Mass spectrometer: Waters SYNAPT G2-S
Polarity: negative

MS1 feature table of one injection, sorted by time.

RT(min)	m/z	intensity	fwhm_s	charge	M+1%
1.24	160.880	3.1e2	12	-	-
1.24	398.803	2.7e2	20	-	-
1.24	381.777	2.7e2	9	-	-
1.24	478.748	2.5e2	8	-	-
1.24	362.846	2.1e2	11	-	-
1.24	606.696	2.1e2	9	-	-
1.24	387.779	2.0e2	8	-	-
1.25	146.948	1.1e3	19	-	-
1.25	408.753	9.6e2	19	-	-
1.25	466.779	9.1e2	15	-	-
1.25	308.844	6.7e2	8	-	-
1.25	534.767	5.4e2	7	-	-
1.25	457.725	5.4e2	8	-	-
1.25	365.855	5.4e2	10	-	-
1.25	404.813	5.1e2	7	-	-
1.25	112.976	3.5e2	17	-	-
1.25	326.823	3.4e2	10	-	-
1.25	323.873	3.2e2	15	-	-
1.25	311.806	3.1e2	9	-	-
1.25	229.856	3.0e2	8	-	-
1.25	170.929	2.7e2	17	-	-
1.25	525.702	2.6e2	8	-	-
1.25	211.889	2.4e2	9	-	-
1.25	353.827	2.2e2	13	-	-
1.25	537.701	2.1e2	14	-	-
1.27	375.813	7.4e2	19	-	-
1.27	486.732	6.3e2	22	-	-
1.27	420.806	5.6e2	17	-	-
1.27	338.827	5.5e2	10	-	-
1.27	339.800	5.0e2	19	-	-
1.27	556.678	4.7e2	9	-	-
1.27	618.713	3.5e2	15	-	-
1.27	236.909	3.4e2	19	-	-
1.27	252.807	3.1e2	7	-	-
1.27	667.643	3.0e2	6	-	-
1.27	310.844	2.9e2	10	-	-
1.27	330.784	2.6e2	10	-	-
1.27	554.707	1.7e2	6	-	-
1.29	191.915	8.3e2	5	-	-
1.29	166.896	4.9e2	19	-	-
